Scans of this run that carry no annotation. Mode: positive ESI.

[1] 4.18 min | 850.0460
mz 143.054 h 4
mz 167.940 h 4
mz 183.956 h 4
mz 206.969 h 4
mz 218.952 h 4
mz 221.951 h 4
mz 227.924 h 10
mz 228.918 h 4
mz 231.919 h 4
mz 246.917 h 4
mz 248.914 h 5
mz 267.027 h 4
mz 292.914 h 4
mz 299.940 h 5
mz 309.964 h 4
mz 317.941 h 4
mz 327.812 h 5
mz 329.975 h 3
mz 330.867 h 4
mz 367.004 h 5
mz 431.942 h 5
mz 471.944 h 4
mz 495.994 h 4
mz 563.958 h 4
mz 589.540 h 4
mz 644.052 h 5
mz 645.815 h 4
mz 675.984 h 8
mz 676.990 h 4
mz 715.085 h 4
mz 719.746 h 4
mz 808.002 h 100
mz 808.771 h 4
mz 809.008 h 23
mz 817.917 h 4
mz 850.042 h 6

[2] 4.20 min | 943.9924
mz 252.125 h 11
mz 262.977 h 11
mz 286.764 h 10
mz 380.312 h 7
mz 408.457 h 8
mz 492.769 h 8
mz 492.884 h 14
mz 522.218 h 12
mz 534.957 h 14
mz 558.768 h 12
mz 577.344 h 30
mz 603.307 h 10
mz 635.370 h 6
mz 635.823 h 9
mz 643.714 h 11
mz 644.010 h 15
mz 656.142 h 10
mz 661.904 h 16
mz 669.695 h 7
mz 681.694 h 8
mz 687.849 h 11
mz 704.569 h 27
mz 713.948 h 8
mz 725.755 h 7
mz 735.787 h 8
mz 748.915 h 12
mz 752.212 h 12
mz 795.885 h 7
mz 796.637 h 7
mz 806.608 h 7
mz 807.851 h 7
mz 809.088 h 8
mz 838.840 h 15
mz 851.167 h 10
mz 880.507 h 14
mz 943.998 h 100

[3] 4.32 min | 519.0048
mz 140.984 h 13
mz 171.114 h 14
mz 172.903 h 13
mz 198.972 h 13
mz 208.967 h 13
mz 216.953 h 20
mz 234.939 h 22
mz 247.937 h 12
mz 255.002 h 13
mz 276.977 h 15
mz 288.950 h 13
mz 292.165 h 13
mz 301.957 h 11
mz 317.006 h 14
mz 323.888 h 13
mz 333.971 h 16
mz 353.397 h 15
mz 358.012 h 11
mz 359.381 h 12
mz 366.407 h 10
mz 366.808 h 11
mz 380.954 h 12
mz 391.025 h 12
mz 395.484 h 13
mz 397.412 h 15
mz 398.950 h 18
mz 404.496 h 12
mz 410.047 h 15
mz 465.935 h 19
mz 470.833 h 11
mz 484.910 h 13
mz 491.886 h 13
mz 498.494 h 69
mz 499.312 h 13
mz 507.498 h 100
mz 517.153 h 12

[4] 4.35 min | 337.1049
mz 117.954 h 8
mz 120.047 h 15
mz 139.009 h 13
mz 161.992 h 14
mz 165.025 h 6
mz 176.032 h 9
mz 179.004 h 6
mz 182.975 h 9
mz 183.021 h 8
mz 186.991 h 13
mz 191.029 h 11
mz 194.977 h 4
mz 205.018 h 11
mz 224.976 h 4
mz 225.014 h 10
mz 227.917 h 10
mz 229.037 h 9
mz 244.906 h 14
mz 258.274 h 10
mz 268.961 h 9
mz 272.000 h 9
mz 277.059 h 4
mz 280.993 h 11
mz 281.111 h 7
mz 283.083 h 8
mz 287.995 h 11
mz 289.154 h 13
mz 291.996 h 12
mz 295.187 h 6
mz 298.084 h 9
mz 311.903 h 11
mz 330.057 h 11
mz 331.219 h 16
mz 331.905 h 8
mz 332.976 h 11
mz 337.107 h 100

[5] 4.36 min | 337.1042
mz 98.976 h 12
mz 127.077 h 12
mz 129.976 h 12
mz 131.018 h 13
mz 140.986 h 12
mz 149.010 h 16
mz 151.891 h 13
mz 160.991 h 23
mz 164.934 h 10
mz 167.060 h 11
mz 173.001 h 15
mz 179.969 h 10
mz 187.908 h 14
mz 193.037 h 13
mz 198.042 h 13
mz 201.983 h 13
mz 202.863 h 20
mz 207.021 h 13
mz 208.005 h 12
mz 221.048 h 13
mz 231.001 h 12
mz 241.051 h 13
mz 244.999 h 17
mz 248.867 h 17
mz 248.966 h 17
mz 254.857 h 12
mz 272.803 h 13
mz 275.088 h 10
mz 277.176 h 17
mz 284.939 h 12
mz 289.144 h 10
mz 290.153 h 12
mz 297.063 h 17
mz 331.220 h 10
mz 332.846 h 10
mz 337.104 h 100

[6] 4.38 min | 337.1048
mz 98.976 h 7
mz 111.082 h 6
mz 139.921 h 5
mz 149.013 h 9
mz 159.061 h 5
mz 160.005 h 6
mz 176.886 h 4
mz 181.087 h 5
mz 184.939 h 6
mz 188.057 h 9
mz 190.999 h 9
mz 205.988 h 10
mz 207.095 h 9
mz 208.975 h 8
mz 211.052 h 3
mz 215.977 h 9
mz 221.069 h 7
mz 231.976 h 3
mz 232.044 h 8
mz 237.897 h 7
mz 259.095 h 5
mz 265.076 h 6
mz 267.077 h 8
mz 278.069 h 7
mz 280.065 h 6
mz 283.085 h 11
mz 286.964 h 8
mz 298.889 h 9
mz 300.104 h 10
mz 300.866 h 7
mz 313.074 h 9
mz 313.207 h 6
mz 320.395 h 11
mz 334.858 h 8
mz 335.066 h 9
mz 337.107 h 100

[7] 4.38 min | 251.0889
mz 107.093 h 16
mz 136.993 h 4
mz 159.114 h 8
mz 159.945 h 18
mz 160.997 h 6
mz 162.966 h 8
mz 167.911 h 8
mz 178.205 h 7
mz 178.998 h 8
mz 190.021 h 12
mz 191.069 h 9
mz 202.963 h 12
mz 203.076 h 9
mz 204.104 h 6
mz 205.006 h 18
mz 207.088 h 10
mz 210.965 h 8
mz 210.980 h 8
mz 222.106 h 6
mz 229.972 h 5
mz 233.189 h 4
mz 239.046 h 13
mz 243.049 h 10
mz 251.091 h 100

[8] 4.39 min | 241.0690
mz 126.975 h 10
mz 128.962 h 10
mz 137.962 h 10
mz 141.090 h 11
mz 143.967 h 15
mz 147.034 h 12
mz 152.814 h 11
mz 160.992 h 12
mz 166.996 h 14
mz 167.919 h 7
mz 168.018 h 14
mz 169.038 h 13
mz 172.868 h 10
mz 178.999 h 15
mz 179.107 h 15
mz 181.048 h 46
mz 181.082 h 9
mz 185.012 h 13
mz 186.068 h 12
mz 189.125 h 14
mz 195.004 h 13
mz 195.124 h 13
mz 199.028 h 9
mz 199.047 h 13
mz 203.095 h 19
mz 205.111 h 12
mz 210.086 h 12
mz 215.030 h 9
mz 221.034 h 11
mz 228.121 h 16
mz 241.068 h 100

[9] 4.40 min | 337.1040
mz 84.960 h 13
mz 97.995 h 14
mz 131.005 h 14
mz 144.981 h 9
mz 145.940 h 10
mz 163.112 h 4
mz 167.066 h 9
mz 171.001 h 6
mz 177.958 h 13
mz 191.831 h 6
mz 193.013 h 9
mz 201.063 h 8
mz 203.023 h 8
mz 224.975 h 7
mz 235.958 h 13
mz 240.012 h 8
mz 255.096 h 9
mz 261.313 h 13
mz 265.054 h 9
mz 265.084 h 13
mz 270.034 h 6
mz 284.837 h 11
mz 299.111 h 8
mz 308.992 h 9
mz 316.923 h 9
mz 329.965 h 8
mz 331.217 h 7
mz 337.103 h 100

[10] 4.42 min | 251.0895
mz 83.087 h 16
mz 84.960 h 15
mz 100.990 h 9
mz 141.055 h 11
mz 153.991 h 11
mz 156.977 h 13
mz 165.132 h 11
mz 166.913 h 6
mz 169.059 h 17
mz 175.031 h 10
mz 176.016 h 11
mz 187.029 h 11
mz 190.906 h 21
mz 219.052 h 13
mz 226.018 h 12
mz 226.955 h 11
mz 229.051 h 12
mz 235.100 h 9
mz 251.087 h 100

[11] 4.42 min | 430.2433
mz 123.121 h 17
mz 133.925 h 10
mz 157.035 h 13
mz 158.933 h 10
mz 159.072 h 15
mz 167.002 h 10
mz 176.094 h 13
mz 204.950 h 11
mz 210.958 h 9
mz 216.122 h 100
mz 230.952 h 10
mz 235.080 h 14
mz 236.910 h 13
mz 260.876 h 12
mz 276.965 h 10
mz 278.981 h 12
mz 279.123 h 10
mz 279.935 h 11
mz 280.917 h 19
mz 310.857 h 9
mz 311.147 h 12
mz 312.947 h 12
mz 316.085 h 9
mz 331.230 h 14
mz 336.078 h 14
mz 338.079 h 11
mz 342.132 h 18
mz 343.077 h 10
mz 351.008 h 13
mz 356.969 h 9
mz 357.997 h 16
mz 358.169 h 12
mz 360.724 h 12
mz 364.897 h 9
mz 397.143 h 15
mz 430.240 h 65

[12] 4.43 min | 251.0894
mz 84.962 h 10
mz 85.097 h 7
mz 125.953 h 8
mz 131.001 h 5
mz 140.989 h 6
mz 152.970 h 7
mz 153.092 h 10
mz 169.021 h 11
mz 179.004 h 10
mz 180.055 h 14
mz 184.011 h 5
mz 191.019 h 6
mz 191.066 h 16
mz 193.008 h 8
mz 193.083 h 11
mz 201.048 h 8
mz 205.977 h 11
mz 206.006 h 10
mz 206.970 h 8
mz 214.925 h 5
mz 219.072 h 9
mz 227.973 h 11
mz 231.076 h 10
mz 233.120 h 6
mz 233.863 h 12
mz 249.068 h 9
mz 251.090 h 100

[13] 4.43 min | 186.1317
mz 75.029 h 12
mz 84.959 h 24
mz 99.058 h 18
mz 115.978 h 19
mz 117.937 h 13
mz 123.115 h 15
mz 127.074 h 12
mz 128.955 h 12
mz 133.950 h 18
mz 135.086 h 27
mz 135.941 h 26
mz 139.111 h 13
mz 142.935 h 10
mz 143.922 h 12
mz 143.957 h 21
mz 143.999 h 14
mz 145.107 h 13
mz 145.922 h 18
mz 146.108 h 16
mz 148.967 h 14
mz 151.064 h 18
mz 161.962 h 20
mz 162.031 h 26
mz 163.001 h 14
mz 163.077 h 17
mz 163.117 h 100
mz 163.968 h 19
mz 164.116 h 47
mz 167.035 h 10
mz 167.102 h 14
mz 169.082 h 27
mz 170.119 h 16
mz 179.944 h 12
mz 181.136 h 22
mz 181.956 h 53
mz 183.019 h 12

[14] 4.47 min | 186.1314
mz 75.025 h 16
mz 79.021 h 9
mz 84.961 h 18
mz 89.040 h 11
mz 92.902 h 20
mz 98.988 h 9
mz 103.941 h 9
mz 109.065 h 15
mz 111.043 h 12
mz 113.965 h 18
mz 114.960 h 12
mz 115.943 h 9
mz 121.067 h 11
mz 121.948 h 10
mz 123.076 h 21
mz 123.115 h 8
mz 124.086 h 16
mz 127.097 h 26
mz 128.938 h 12
mz 128.963 h 5
mz 144.003 h 12
mz 145.932 h 19
mz 161.949 h 18
mz 163.115 h 100
mz 163.938 h 15
mz 164.967 h 8
mz 165.117 h 10
mz 167.029 h 12
mz 167.112 h 15
mz 167.981 h 12
mz 169.116 h 15
mz 174.051 h 11
mz 181.123 h 22
mz 181.932 h 12

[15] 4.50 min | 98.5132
mz 86.964 h 3
mz 87.005 h 100
mz 88.002 h 6
mz 96.010 h 37

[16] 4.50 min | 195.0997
mz 98.976 h 13
mz 109.066 h 9
mz 111.084 h 14
mz 116.922 h 12
mz 120.020 h 12
mz 133.988 h 12
mz 134.999 h 8
mz 135.046 h 12
mz 137.886 h 12
mz 138.071 h 15
mz 146.050 h 17
mz 152.063 h 19
mz 160.989 h 19
mz 167.140 h 5
mz 169.963 h 14
mz 170.018 h 11
mz 171.939 h 15
mz 171.961 h 12
mz 177.024 h 13
mz 184.013 h 13
mz 190.987 h 11
mz 195.098 h 100

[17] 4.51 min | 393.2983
mz 139.964 h 11
mz 141.073 h 12
mz 146.931 h 11
mz 150.032 h 10
mz 174.993 h 9
mz 175.016 h 9
mz 181.087 h 9
mz 202.930 h 8
mz 209.095 h 10
mz 223.038 h 9
mz 229.078 h 9
mz 237.962 h 7
mz 254.098 h 8
mz 259.012 h 9
mz 274.067 h 7
mz 274.921 h 8
mz 276.951 h 7
mz 278.926 h 9
mz 279.091 h 7
mz 287.083 h 8
mz 297.099 h 10
mz 300.890 h 8
mz 303.875 h 10
mz 310.862 h 9
mz 314.958 h 8
mz 318.078 h 11
mz 322.999 h 9
mz 331.989 h 11
mz 333.916 h 10
mz 340.128 h 10
mz 351.963 h 10
mz 369.184 h 10
mz 370.910 h 8
mz 372.058 h 11
mz 373.809 h 10
mz 393.299 h 100

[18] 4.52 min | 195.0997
mz 109.061 h 9
mz 109.959 h 10
mz 123.043 h 5
mz 123.081 h 8
mz 125.093 h 6
mz 129.939 h 5
mz 131.007 h 6
mz 133.061 h 5
mz 133.085 h 7
mz 135.043 h 19
mz 136.049 h 5
mz 136.086 h 7
mz 138.070 h 6
mz 140.033 h 8
mz 147.002 h 8
mz 148.857 h 7
mz 149.014 h 9
mz 151.095 h 6
mz 153.050 h 8
mz 153.950 h 20
mz 154.070 h 7
mz 154.815 h 3
mz 154.958 h 6
mz 160.916 h 6
mz 170.942 h 6
mz 172.979 h 4
mz 174.019 h 4
mz 177.099 h 7
mz 177.125 h 6
mz 187.017 h 4
mz 191.026 h 7
mz 192.031 h 13
mz 195.096 h 100

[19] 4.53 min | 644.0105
mz 128.989 h 14
mz 135.002 h 21
mz 240.916 h 17
mz 257.111 h 17
mz 264.875 h 12
mz 279.922 h 14
mz 283.005 h 16
mz 307.084 h 15
mz 315.878 h 14
mz 318.886 h 15
mz 330.882 h 12
mz 350.895 h 16
mz 353.947 h 19
mz 363.187 h 12
mz 395.470 h 17
mz 420.256 h 18
mz 422.975 h 14
mz 451.034 h 15
mz 463.903 h 16
mz 497.879 h 18
mz 512.473 h 28
mz 514.834 h 15
mz 520.448 h 25
mz 525.024 h 25
mz 530.936 h 14
mz 532.507 h 17
mz 538.086 h 14
mz 547.982 h 12
mz 557.531 h 17
mz 590.946 h 17
mz 598.986 h 16
mz 600.986 h 12
mz 627.095 h 21
mz 628.892 h 17
mz 641.278 h 13
mz 644.019 h 100

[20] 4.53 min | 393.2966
mz 115.072 h 11
mz 115.961 h 11
mz 128.988 h 9
mz 131.003 h 31
mz 149.026 h 8
mz 159.060 h 12
mz 162.900 h 10
mz 174.990 h 12
mz 179.034 h 12
mz 191.856 h 8
mz 203.107 h 13
mz 211.060 h 10
mz 212.938 h 10
mz 217.065 h 11
mz 221.112 h 21
mz 237.991 h 11
mz 238.979 h 9
mz 239.072 h 9
mz 247.052 h 10
mz 258.989 h 9
mz 268.058 h 15
mz 270.972 h 13
mz 274.866 h 16
mz 276.936 h 8
mz 295.017 h 10
mz 309.145 h 8
mz 310.798 h 10
mz 328.873 h 8
mz 329.028 h 9
mz 329.173 h 10
mz 339.027 h 12
mz 371.016 h 9
mz 371.437 h 16
mz 383.024 h 14
mz 391.209 h 10
mz 393.298 h 100

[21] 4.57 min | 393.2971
mz 113.134 h 14
mz 149.023 h 18
mz 151.006 h 15
mz 171.038 h 14
mz 181.120 h 12
mz 192.883 h 9
mz 192.968 h 14
mz 212.963 h 22
mz 221.035 h 16
mz 224.938 h 12
mz 227.882 h 18
mz 243.010 h 7
mz 250.946 h 20
mz 258.980 h 11
mz 259.022 h 13
mz 266.817 h 7
mz 280.005 h 21
mz 281.063 h 12
mz 281.802 h 10
mz 290.929 h 10
mz 297.995 h 19
mz 300.999 h 14
mz 311.006 h 14
mz 311.179 h 15
mz 312.851 h 14
mz 314.856 h 13
mz 321.882 h 9
mz 331.146 h 14
mz 333.125 h 9
mz 333.833 h 11
mz 335.154 h 21
mz 347.099 h 9
mz 347.187 h 20
mz 362.187 h 22
mz 365.210 h 12
mz 393.294 h 100

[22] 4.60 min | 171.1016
mz 84.962 h 8
mz 99.006 h 12
mz 100.975 h 16
mz 107.085 h 4
mz 107.112 h 10
mz 110.982 h 11
mz 113.962 h 8
mz 117.041 h 15
mz 118.999 h 11
mz 125.094 h 6
mz 125.985 h 15
mz 128.988 h 18
mz 131.931 h 23
mz 146.998 h 10
mz 147.028 h 12
mz 147.954 h 12
mz 148.975 h 11
mz 150.014 h 8
mz 153.091 h 17
mz 155.974 h 6
mz 171.098 h 100

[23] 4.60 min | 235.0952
mz 133.912 h 7
mz 138.998 h 18
mz 158.030 h 19
mz 168.986 h 12
mz 177.991 h 11
mz 186.987 h 10
mz 189.139 h 5
mz 190.999 h 10
mz 191.072 h 20
mz 194.857 h 15
mz 203.137 h 19
mz 206.991 h 19
mz 207.055 h 25
mz 210.999 h 13
mz 211.974 h 20
mz 229.949 h 17
mz 230.074 h 12
mz 235.096 h 100

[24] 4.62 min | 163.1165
mz 74.976 h 25
mz 97.030 h 25
mz 98.009 h 18
mz 109.142 h 7
mz 110.041 h 19
mz 120.081 h 22
mz 128.045 h 22
mz 137.058 h 100
mz 146.096 h 22
mz 149.022 h 19
mz 158.008 h 25
mz 160.057 h 19

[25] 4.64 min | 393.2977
mz 80.949 h 13
mz 113.132 h 18
mz 115.980 h 14
mz 132.962 h 18
mz 163.962 h 20
mz 179.942 h 24
mz 192.888 h 13
mz 200.961 h 19
mz 216.943 h 24
mz 231.050 h 16
mz 232.969 h 25
mz 238.159 h 32
mz 239.120 h 13
mz 251.082 h 18
mz 255.910 h 12
mz 256.884 h 19
mz 258.967 h 18
mz 260.976 h 23
mz 267.163 h 18
mz 275.887 h 19
mz 276.906 h 13
mz 276.989 h 16
mz 279.927 h 25
mz 280.755 h 11
mz 283.906 h 11
mz 292.170 h 27
mz 301.026 h 15
mz 308.944 h 11
mz 314.958 h 14
mz 325.072 h 16
mz 326.146 h 14
mz 342.890 h 16
mz 360.785 h 12
mz 365.208 h 16
mz 372.455 h 19
mz 393.300 h 100

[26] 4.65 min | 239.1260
mz 83.014 h 16
mz 85.104 h 5
mz 125.018 h 8
mz 125.955 h 7
mz 131.075 h 8
mz 133.084 h 9
mz 137.056 h 7
mz 144.071 h 11
mz 144.993 h 8
mz 165.088 h 48
mz 166.090 h 10
mz 166.902 h 6
mz 168.867 h 6
mz 181.087 h 6
mz 183.977 h 6
mz 184.032 h 8
mz 193.936 h 9
mz 195.046 h 10
mz 196.911 h 6
mz 199.031 h 7
mz 200.098 h 11
mz 207.043 h 8
mz 228.959 h 4
mz 236.984 h 5
mz 237.032 h 3
mz 237.109 h 10
mz 239.127 h 100

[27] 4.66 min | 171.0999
mz 93.071 h 19
mz 98.027 h 13
mz 99.038 h 16
mz 110.976 h 13
mz 111.079 h 16
mz 115.054 h 13
mz 128.952 h 9
mz 128.987 h 29
mz 129.987 h 20
mz 131.930 h 17
mz 149.066 h 22
mz 149.947 h 28
mz 150.019 h 18
mz 153.095 h 17
mz 167.952 h 11
mz 171.101 h 100

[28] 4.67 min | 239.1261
mz 83.010 h 8
mz 109.100 h 14
mz 123.041 h 15
mz 125.035 h 11
mz 125.059 h 13
mz 139.010 h 9
mz 140.065 h 11
mz 144.987 h 13
mz 152.984 h 8
mz 165.089 h 94
mz 166.078 h 9
mz 170.917 h 10
mz 181.086 h 14
mz 191.995 h 7
mz 193.012 h 19
mz 195.060 h 15
mz 198.899 h 4
mz 201.994 h 11
mz 202.946 h 6
mz 203.183 h 15
mz 209.060 h 13
mz 217.046 h 9
mz 221.055 h 6
mz 222.047 h 7
mz 228.925 h 14
mz 237.115 h 9
mz 239.129 h 100

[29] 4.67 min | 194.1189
mz 98.990 h 9
mz 107.085 h 5
mz 107.961 h 29
mz 113.994 h 12
mz 135.045 h 82
mz 141.021 h 9
mz 144.974 h 11
mz 148.006 h 16
mz 151.950 h 19
mz 153.133 h 10
mz 162.914 h 8
mz 163.029 h 6
mz 165.004 h 9
mz 169.960 h 15
mz 170.963 h 6
mz 177.125 h 15
mz 181.919 h 7
mz 194.115 h 100

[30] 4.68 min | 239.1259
mz 89.061 h 24
mz 123.045 h 33
mz 124.047 h 7
mz 145.003 h 9
mz 156.993 h 9
mz 165.089 h 46
mz 166.094 h 17
mz 177.009 h 7
mz 177.996 h 9
mz 178.989 h 11
mz 179.108 h 10
mz 180.993 h 5
mz 184.947 h 7
mz 196.017 h 11
mz 198.915 h 7
mz 201.937 h 10
mz 205.086 h 8
mz 207.098 h 16
mz 214.872 h 7
mz 214.984 h 6
mz 219.041 h 13
mz 224.956 h 10
mz 237.109 h 8
mz 239.126 h 100

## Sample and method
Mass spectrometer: maXis 4G
Study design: Plasma from portal vein and peripheral blood of germ-free and specific-pathogen-free mice was profiled to see how the gut microbiota shapes circulating metabolites such as bile acids. Each sample was run undiluted and at 10x dilution.
Run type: blank
Data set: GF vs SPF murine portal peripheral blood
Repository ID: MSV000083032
